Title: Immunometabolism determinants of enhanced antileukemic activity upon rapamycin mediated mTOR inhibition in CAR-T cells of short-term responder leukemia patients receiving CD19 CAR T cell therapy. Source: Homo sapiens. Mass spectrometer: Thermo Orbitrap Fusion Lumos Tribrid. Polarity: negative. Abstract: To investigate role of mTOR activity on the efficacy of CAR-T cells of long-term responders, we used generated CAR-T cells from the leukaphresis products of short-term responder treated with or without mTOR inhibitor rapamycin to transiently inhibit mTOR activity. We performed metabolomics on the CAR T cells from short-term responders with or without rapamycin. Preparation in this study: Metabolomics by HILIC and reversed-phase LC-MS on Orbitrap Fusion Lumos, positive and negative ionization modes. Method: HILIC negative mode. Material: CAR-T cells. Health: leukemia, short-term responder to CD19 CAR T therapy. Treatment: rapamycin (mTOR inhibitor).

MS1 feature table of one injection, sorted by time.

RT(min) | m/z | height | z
14.06 | 115.040 | 2.6e5 | -
14.07 | 129.056 | 2.0e5 | -
14.07 | 101.024 | 2.0e5 | -
14.09 | 129.056 | 1.9e5 | -
14.10 | 113.024 | 5.6e4 | -
14.12 | 94.981 | 1.4e5 | -
14.12 | 96.976 | 9.9e4 | -
14.14 | 215.960 | 3.7e5 | -
14.14 | 93.009 | 5.2e4 | -
14.14 | 251.927 | 4.2e4 | -
14.16 | 87.009 | 1.8e5 | -
14.16 | 208.921 | 8.0e4 | -
14.17 | 94.981 | 1.6e5 | -
14.20 | 268.942 | 4.9e5 | -
14.21 | 96.976 | 1.0e5 | -
14.23 | 72.993 | 1.3e5 | -
14.25 | 87.009 | 1.9e5 | -
14.26 | 94.981 | 1.5e5 | -
14.26 | 96.976 | 9.1e4 | -
14.35 | 96.976 | 9.9e4 | -
14.36 | 87.009 | 2.0e5 | -
14.37 | 242.966 | 1.0e5 | -
14.38 | 101.024 | 1.9e5 | -
14.38 | 244.965 | 6.5e4 | -
14.39 | 121.030 | 2.3e5 | -
14.39 | 94.981 | 1.6e5 | -
14.40 | 96.976 | 1.3e5 | -
14.42 | 129.056 | 2.0e5 | -
14.42 | 240.970 | 1.8e5 | -
14.45 | 101.024 | 2.0e5 | -
14.49 | 87.009 | 2.0e5 | -
14.49 | 94.981 | 1.5e5 | -
14.52 | 132.868 | 2.2e5 | -
14.52 | 127.001 | 1.1e5 | -
14.54 | 96.976 | 1.3e5 | -
14.55 | 87.009 | 2.0e5 | -
14.55 | 314.979 | 1.3e5 | -
14.56 | 121.044 | 1.1e5 | -
14.61 | 247.956 | 4.9e4 | -
14.63 | 132.868 | 2.4e5 | -
